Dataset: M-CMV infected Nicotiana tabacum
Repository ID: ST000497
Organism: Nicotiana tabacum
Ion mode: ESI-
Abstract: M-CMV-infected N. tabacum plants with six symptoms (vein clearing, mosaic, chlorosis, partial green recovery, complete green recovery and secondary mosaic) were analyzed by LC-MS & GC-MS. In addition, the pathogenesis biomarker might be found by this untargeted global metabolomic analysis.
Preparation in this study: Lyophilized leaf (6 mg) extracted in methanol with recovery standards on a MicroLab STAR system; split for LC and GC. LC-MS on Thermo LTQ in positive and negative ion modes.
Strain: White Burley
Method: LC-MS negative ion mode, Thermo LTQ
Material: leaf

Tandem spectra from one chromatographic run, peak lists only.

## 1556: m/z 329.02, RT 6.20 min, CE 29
mz:311.20 height:100, mz:312.21 height:13, mz:310.28 height:7, mz:255.52 height:5
mz:254.66 height:4, mz:267.20 height:4, mz:293.23 height:4, mz:283.90 height:4
mz:297.34 height:3, mz:313.39 height:3

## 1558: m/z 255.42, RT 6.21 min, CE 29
mz:255.23 height:100, mz:237.19 height:7, mz:238.22 height:2, mz:236.56 height:2

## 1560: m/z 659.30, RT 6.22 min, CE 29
mz:255.20 height:100, mz:627.71 height:3, mz:328.76 height:2

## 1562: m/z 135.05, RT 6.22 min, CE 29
mz:90.69 height:100, mz:134.95 height:67, mz:116.87 height:11, mz:102.83 height:7
mz:114.85 height:4, mz:115.86 height:4, mz:104.00 height:4, mz:106.76 height:3
mz:88.09 height:3, mz:87.07 height:2

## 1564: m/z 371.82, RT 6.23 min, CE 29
mz:355.31 height:100, mz:353.15 height:20, mz:359.28 height:13, mz:313.09 height:11
mz:340.92 height:10, mz:354.30 height:6, mz:314.40 height:6, mz:327.38 height:4
mz:239.23 height:4, mz:255.46 height:3

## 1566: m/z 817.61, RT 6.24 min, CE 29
mz:559.45 height:100, mz:537.41 height:91, mz:560.50 height:37, mz:538.45 height:29
mz:561.44 height:25, mz:815.59 height:20, mz:539.46 height:9, mz:562.42 height:5
mz:555.49 height:3

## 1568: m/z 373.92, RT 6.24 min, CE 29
mz:341.38 height:100, mz:328.63 height:53, mz:342.38 height:39, mz:359.32 height:32
mz:255.24 height:16, mz:360.41 height:9, mz:355.31 height:8, mz:331.29 height:5
mz:332.28 height:4, mz:356.35 height:3

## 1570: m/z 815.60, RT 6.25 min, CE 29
mz:559.29 height:100, mz:537.31 height:64, mz:560.36 height:24, mz:538.38 height:17

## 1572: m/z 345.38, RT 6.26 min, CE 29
mz:313.31 height:100, mz:331.33 height:28, mz:314.28 height:23, mz:332.41 height:8

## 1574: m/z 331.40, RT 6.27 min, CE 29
mz:313.33 height:100, mz:331.33 height:24, mz:314.31 height:22

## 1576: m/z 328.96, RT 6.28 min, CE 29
mz:311.29 height:100, mz:255.23 height:23, mz:246.99 height:21, mz:297.06 height:16
mz:329.29 height:14, mz:284.94 height:11, mz:310.06 height:11, mz:271.27 height:10
mz:312.24 height:9, mz:134.87 height:9

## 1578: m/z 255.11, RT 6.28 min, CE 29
mz:255.19 height:100, mz:237.24 height:7, mz:211.09 height:1, mz:210.07 height:1
mz:171.13 height:1

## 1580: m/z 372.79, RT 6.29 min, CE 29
mz:310.99 height:100, mz:328.42 height:50, mz:355.56 height:40, mz:341.30 height:37
mz:329.19 height:31, mz:353.00 height:29, mz:357.46 height:27, mz:332.99 height:26
mz:330.05 height:24, mz:346.99 height:23

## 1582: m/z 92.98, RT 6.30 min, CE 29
mz:92.87 height:100, mz:91.81 height:11

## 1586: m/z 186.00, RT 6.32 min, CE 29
mz:166.90 height:100, mz:146.92 height:49, mz:167.97 height:42, mz:123.98 height:37
mz:147.99 height:35, mz:165.93 height:33, mz:92.77 height:18, mz:124.92 height:15
mz:91.68 height:15, mz:146.00 height:13

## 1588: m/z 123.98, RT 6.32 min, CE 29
mz:123.81 height:100, mz:61.78 height:93, mz:79.63 height:77, mz:104.82 height:21
mz:90.76 height:16, mz:103.87 height:13, mz:59.71 height:7, mz:91.78 height:7
mz:96.62 height:5, mz:92.93 height:2

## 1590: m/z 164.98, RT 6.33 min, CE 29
mz:136.90 height:100, mz:148.94 height:81, mz:120.75 height:65, mz:132.86 height:52
mz:146.91 height:52, mz:73.84 height:35, mz:135.62 height:31, mz:101.87 height:28
mz:100.70 height:28, mz:164.91 height:27

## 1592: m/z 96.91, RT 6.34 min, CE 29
mz:96.83 height:100, mz:52.70 height:4, mz:56.97 height:1

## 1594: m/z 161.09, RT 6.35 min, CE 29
mz:116.75 height:100, mz:130.87 height:56, mz:132.85 height:39, mz:100.82 height:29
mz:112.83 height:26, mz:72.69 height:22, mz:88.82 height:21, mz:160.90 height:18
mz:142.94 height:15, mz:114.95 height:11

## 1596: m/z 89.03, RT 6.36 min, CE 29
mz:88.76 height:100, mz:87.88 height:18

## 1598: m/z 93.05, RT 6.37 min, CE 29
mz:92.78 height:100, mz:91.79 height:9

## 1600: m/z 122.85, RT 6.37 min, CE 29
mz:122.87 height:100, mz:104.88 height:5, mz:103.99 height:4, mz:77.97 height:4
mz:90.64 height:3, mz:58.79 height:2, mz:92.62 height:2, mz:59.89 height:2
mz:102.85 height:1, mz:94.88 height:1

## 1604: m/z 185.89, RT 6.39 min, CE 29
mz:167.01 height:100, mz:147.87 height:45, mz:165.88 height:41, mz:146.93 height:40
mz:167.96 height:33, mz:123.92 height:27, mz:91.93 height:18, mz:90.93 height:18
mz:141.01 height:17, mz:116.00 height:16

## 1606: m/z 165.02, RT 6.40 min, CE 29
mz:136.82 height:100, mz:148.82 height:61, mz:132.86 height:49, mz:120.94 height:48
mz:147.04 height:38, mz:165.01 height:35, mz:101.86 height:34, mz:135.75 height:32
mz:100.83 height:30, mz:73.77 height:29

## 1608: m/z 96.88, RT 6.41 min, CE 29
mz:96.73 height:100, mz:52.74 height:3

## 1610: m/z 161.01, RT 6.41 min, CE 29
mz:116.62 height:100, mz:132.70 height:41, mz:131.00 height:33, mz:100.85 height:31
mz:160.93 height:22, mz:130.35 height:18, mz:88.74 height:17, mz:142.96 height:15
mz:72.75 height:14, mz:112.92 height:14

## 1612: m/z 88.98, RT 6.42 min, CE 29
mz:88.76 height:100, mz:87.76 height:17

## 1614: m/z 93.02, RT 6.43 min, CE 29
mz:92.71 height:100, mz:91.71 height:13

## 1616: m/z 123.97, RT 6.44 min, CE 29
mz:61.67 height:100, mz:79.58 height:80, mz:123.82 height:49, mz:104.83 height:28
mz:103.78 height:8, mz:91.87 height:6, mz:105.89 height:5, mz:59.72 height:4
mz:90.82 height:4, mz:92.93 height:2

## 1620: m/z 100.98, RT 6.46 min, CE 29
mz:100.76 height:100, mz:81.74 height:2, mz:72.89 height:1

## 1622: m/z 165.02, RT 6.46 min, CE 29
mz:136.90 height:100, mz:101.81 height:90, mz:148.74 height:56, mz:120.70 height:47
mz:146.78 height:41, mz:132.91 height:40, mz:102.80 height:32, mz:136.09 height:32
mz:164.94 height:29, mz:73.84 height:29

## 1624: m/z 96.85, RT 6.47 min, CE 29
mz:96.63 height:100, mz:52.72 height:3

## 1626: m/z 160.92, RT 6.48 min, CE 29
mz:116.91 height:100, mz:100.75 height:46, mz:130.95 height:38, mz:132.86 height:29
mz:160.96 height:21, mz:142.93 height:15, mz:88.77 height:14, mz:112.80 height:13
mz:116.28 height:13, mz:72.87 height:12

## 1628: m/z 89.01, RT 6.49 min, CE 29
mz:88.73 height:100, mz:87.96 height:17

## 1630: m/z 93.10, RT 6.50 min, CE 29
mz:92.80 height:100, mz:73.88 height:1

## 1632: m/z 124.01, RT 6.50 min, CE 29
mz:61.63 height:100, mz:79.43 height:81, mz:123.73 height:34, mz:104.76 height:22
mz:91.88 height:10, mz:103.84 height:10, mz:59.75 height:5, mz:105.91 height:5
mz:92.79 height:3, mz:60.86 height:3

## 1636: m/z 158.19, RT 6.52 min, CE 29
mz:158.05 height:100, mz:112.94 height:1, mz:114.91 height:1, mz:139.96 height:1
mz:138.94 height:1, mz:111.92 height:1, mz:128.90 height:1, mz:111.00 height:1
mz:140.85 height:1, mz:114.01 height:1

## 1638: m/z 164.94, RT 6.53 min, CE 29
mz:101.70 height:100, mz:136.97 height:85, mz:148.85 height:46, mz:132.97 height:34
mz:120.81 height:28, mz:164.85 height:26, mz:146.83 height:25, mz:135.96 height:23
mz:102.83 height:21, mz:74.92 height:20

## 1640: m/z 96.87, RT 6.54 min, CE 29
mz:96.76 height:100, mz:52.64 height:2, mz:60.99 height:1

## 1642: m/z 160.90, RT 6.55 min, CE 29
mz:116.84 height:100, mz:130.87 height:51, mz:100.82 height:46, mz:132.85 height:22
mz:160.93 height:18, mz:88.72 height:15, mz:142.98 height:15, mz:72.80 height:15
mz:112.75 height:10, mz:114.81 height:7

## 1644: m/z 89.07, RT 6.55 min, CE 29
mz:88.80 height:100, mz:70.93 height:1, mz:75.90 height:1

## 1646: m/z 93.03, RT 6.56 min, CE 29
mz:92.92 height:100, mz:60.66 height:1, mz:72.97 height:1, mz:58.94 height:1

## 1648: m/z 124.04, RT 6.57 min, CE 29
mz:61.68 height:100, mz:79.67 height:81, mz:123.89 height:39, mz:104.85 height:25
mz:78.97 height:13, mz:103.93 height:9, mz:91.76 height:8, mz:92.74 height:7
mz:105.89 height:6, mz:59.74 height:4

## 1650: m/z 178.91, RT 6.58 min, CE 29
mz:160.94 height:100, mz:134.82 height:61, mz:142.73 height:34, mz:118.84 height:20
mz:88.78 height:17, mz:134.18 height:13, mz:148.89 height:11, mz:158.85 height:11
mz:178.97 height:8, mz:130.93 height:7

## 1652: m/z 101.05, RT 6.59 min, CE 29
mz:100.69 height:100, mz:81.85 height:2

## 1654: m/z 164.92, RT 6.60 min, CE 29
mz:101.83 height:100, mz:136.91 height:87, mz:148.89 height:39, mz:120.77 height:31
mz:136.03 height:27, mz:73.69 height:27, mz:164.95 height:27, mz:146.88 height:23
mz:74.76 height:21, mz:102.86 height:20

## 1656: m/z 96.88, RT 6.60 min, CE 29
mz:96.68 height:100, mz:52.71 height:3

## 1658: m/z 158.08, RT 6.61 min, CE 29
mz:158.04 height:100, mz:112.92 height:2, mz:139.02 height:1, mz:96.95 height:1
mz:128.87 height:1, mz:113.91 height:1

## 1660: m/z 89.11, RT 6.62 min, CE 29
mz:88.74 height:100, mz:74.91 height:1, mz:75.95 height:1

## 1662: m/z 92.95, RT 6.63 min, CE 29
mz:92.68 height:100, mz:73.83 height:1, mz:60.90 height:1

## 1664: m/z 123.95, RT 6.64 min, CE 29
mz:61.65 height:100, mz:79.52 height:76, mz:123.78 height:34, mz:104.80 height:16
mz:103.92 height:9, mz:91.85 height:4, mz:105.82 height:3, mz:92.94 height:2
mz:59.80 height:2

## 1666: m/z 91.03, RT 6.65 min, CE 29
mz:90.73 height:100, mz:89.80 height:13

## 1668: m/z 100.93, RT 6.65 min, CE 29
mz:100.82 height:100, mz:81.76 height:2, mz:82.90 height:1

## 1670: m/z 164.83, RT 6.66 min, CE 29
mz:136.99 height:100, mz:101.67 height:82, mz:148.90 height:39, mz:146.84 height:32
mz:135.96 height:31, mz:132.82 height:29, mz:102.77 height:28, mz:120.84 height:26
mz:164.90 height:26, mz:131.92 height:25

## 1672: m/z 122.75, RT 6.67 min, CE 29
mz:122.88 height:100, mz:103.91 height:6, mz:77.71 height:4, mz:59.70 height:4
mz:104.85 height:4, mz:93.86 height:2, mz:58.76 height:2

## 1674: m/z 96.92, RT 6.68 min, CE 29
mz:96.75 height:100, mz:52.77 height:3

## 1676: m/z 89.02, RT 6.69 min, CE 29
mz:88.76 height:100, mz:87.12 height:1

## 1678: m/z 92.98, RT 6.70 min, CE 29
mz:92.77 height:100, mz:73.70 height:2, mz:72.99 height:1

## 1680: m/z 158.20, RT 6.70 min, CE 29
mz:158.08 height:100, mz:112.97 height:2, mz:138.87 height:1, mz:128.91 height:1
mz:140.87 height:1

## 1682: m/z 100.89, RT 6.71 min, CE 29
mz:100.81 height:100, mz:81.82 height:3

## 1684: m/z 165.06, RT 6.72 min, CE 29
mz:101.78 height:100, mz:136.82 height:62, mz:148.80 height:38, mz:164.89 height:27
mz:120.91 height:26, mz:102.79 height:24, mz:132.94 height:21, mz:135.94 height:21
mz:100.83 height:18, mz:146.84 height:16

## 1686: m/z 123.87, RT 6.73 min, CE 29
mz:61.66 height:100, mz:79.81 height:70, mz:123.85 height:34, mz:79.13 height:34
mz:104.97 height:11, mz:103.91 height:5, mz:91.80 height:4, mz:105.78 height:4
mz:59.79 height:4

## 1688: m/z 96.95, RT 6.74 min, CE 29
mz:96.74 height:100, mz:52.70 height:4, mz:78.92 height:1

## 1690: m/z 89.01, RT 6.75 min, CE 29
mz:88.73 height:100, mz:87.95 height:14

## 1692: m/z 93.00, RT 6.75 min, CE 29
mz:92.68 height:100, mz:72.94 height:1, mz:60.91 height:1, mz:63.91 height:1

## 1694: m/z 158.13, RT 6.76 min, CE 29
mz:158.08 height:100, mz:112.90 height:1, mz:139.02 height:1, mz:113.92 height:1

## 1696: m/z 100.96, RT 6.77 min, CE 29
mz:100.68 height:100, mz:81.81 height:2

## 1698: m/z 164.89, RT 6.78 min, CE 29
mz:137.03 height:100, mz:101.83 height:99, mz:148.92 height:58, mz:164.95 height:35
mz:135.91 height:33, mz:132.85 height:29, mz:102.74 height:23, mz:74.70 height:22
mz:120.88 height:20, mz:73.76 height:19

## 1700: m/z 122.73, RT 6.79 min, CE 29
mz:122.76 height:100, mz:103.87 height:8, mz:77.67 height:6, mz:58.83 height:4
mz:104.96 height:4, mz:65.90 height:2, mz:92.86 height:1, mz:79.87 height:1
mz:107.89 height:1, mz:61.91 height:1

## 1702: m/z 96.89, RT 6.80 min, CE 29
mz:96.72 height:100, mz:52.69 height:2

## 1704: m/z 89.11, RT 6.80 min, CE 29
mz:88.70 height:100, mz:88.00 height:14

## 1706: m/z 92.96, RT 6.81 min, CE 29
mz:92.74 height:100, mz:91.75 height:20

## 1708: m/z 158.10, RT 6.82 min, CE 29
mz:158.03 height:100, mz:112.80 height:2, mz:128.79 height:2, mz:138.88 height:1
mz:139.96 height:1, mz:140.84 height:1

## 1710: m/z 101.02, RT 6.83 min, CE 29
mz:100.79 height:100, mz:81.80 height:2, mz:72.86 height:1

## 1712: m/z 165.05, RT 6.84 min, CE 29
mz:136.89 height:100, mz:101.83 height:99, mz:148.78 height:31, mz:164.96 height:30
mz:132.87 height:22, mz:135.81 height:22, mz:146.97 height:22, mz:74.89 height:21
mz:121.01 height:20, mz:102.74 height:17

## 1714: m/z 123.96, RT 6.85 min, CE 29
mz:61.79 height:100, mz:79.81 height:65, mz:123.75 height:37, mz:79.19 height:27
mz:104.88 height:11, mz:103.84 height:4, mz:105.91 height:3, mz:91.84 height:3

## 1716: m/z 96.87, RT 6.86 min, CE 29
mz:96.83 height:100, mz:52.81 height:2

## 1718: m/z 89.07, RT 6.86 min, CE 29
mz:88.76 height:100, mz:87.79 height:8

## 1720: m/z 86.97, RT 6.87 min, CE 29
mz:86.75 height:100, mz:86.01 height:17

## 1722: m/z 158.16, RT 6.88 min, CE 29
mz:157.97 height:100, mz:138.99 height:2, mz:112.85 height:2, mz:128.87 height:1
mz:111.85 height:1

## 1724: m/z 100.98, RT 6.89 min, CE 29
mz:100.76 height:100, mz:81.89 height:2, mz:75.89 height:1, mz:98.86 height:1

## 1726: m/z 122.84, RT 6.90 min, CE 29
mz:122.92 height:100, mz:103.84 height:5, mz:104.71 height:5, mz:59.72 height:5
mz:77.67 height:3, mz:95.86 height:1

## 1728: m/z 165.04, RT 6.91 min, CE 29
mz:101.92 height:100, mz:136.81 height:81, mz:148.92 height:33, mz:120.78 height:30
mz:102.87 height:28, mz:73.82 height:23, mz:135.70 height:23, mz:132.85 height:20
mz:164.99 height:18, mz:133.95 height:18

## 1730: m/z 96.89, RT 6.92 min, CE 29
mz:96.72 height:100, mz:52.70 height:3

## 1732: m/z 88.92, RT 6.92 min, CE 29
mz:88.70 height:100, mz:74.92 height:1

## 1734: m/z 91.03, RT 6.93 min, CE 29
mz:90.69 height:100, mz:88.93 height:2, mz:76.96 height:1

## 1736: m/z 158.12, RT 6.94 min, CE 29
mz:158.00 height:100, mz:112.89 height:2, mz:139.04 height:1, mz:128.95 height:1
mz:140.07 height:1

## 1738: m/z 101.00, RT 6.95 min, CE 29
mz:100.79 height:100, mz:81.73 height:2, mz:82.92 height:1

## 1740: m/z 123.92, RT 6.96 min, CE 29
mz:61.69 height:100, mz:79.88 height:66, mz:79.21 height:37, mz:123.93 height:35
mz:104.92 height:12, mz:103.89 height:5, mz:59.85 height:2, mz:91.74 height:2
mz:92.82 height:2, mz:105.87 height:2

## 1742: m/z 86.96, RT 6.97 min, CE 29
mz:86.63 height:100, mz:85.68 height:10

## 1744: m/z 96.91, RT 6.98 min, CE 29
mz:96.67 height:100, mz:52.73 height:3

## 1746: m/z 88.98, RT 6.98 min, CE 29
mz:88.80 height:100, mz:71.01 height:1, mz:58.99 height:1

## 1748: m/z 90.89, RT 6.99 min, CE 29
mz:90.84 height:100, mz:70.90 height:1

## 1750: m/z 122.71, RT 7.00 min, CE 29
mz:122.87 height:100, mz:77.92 height:8, mz:59.77 height:4, mz:93.76 height:3
mz:102.75 height:2, mz:90.92 height:2, mz:92.96 height:2, mz:104.93 height:2

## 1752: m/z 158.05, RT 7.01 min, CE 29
mz:158.12 height:100, mz:138.96 height:2, mz:112.97 height:2, mz:113.96 height:1
mz:139.83 height:1, mz:128.91 height:1

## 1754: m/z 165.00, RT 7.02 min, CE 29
mz:101.93 height:100, mz:136.83 height:82, mz:73.76 height:30, mz:135.95 height:28
mz:148.77 height:27, mz:147.01 height:27, mz:120.90 height:24, mz:102.88 height:21
mz:132.82 height:17, mz:120.21 height:16

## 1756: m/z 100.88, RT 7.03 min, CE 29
mz:100.80 height:100, mz:81.88 height:2, mz:82.96 height:1

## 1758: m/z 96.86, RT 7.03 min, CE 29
mz:96.61 height:100, mz:52.72 height:3

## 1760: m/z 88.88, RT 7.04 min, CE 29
mz:88.76 height:100, mz:74.94 height:1, mz:75.90 height:1, mz:71.06 height:1

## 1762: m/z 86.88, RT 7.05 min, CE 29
mz:86.71 height:100, mz:85.77 height:10
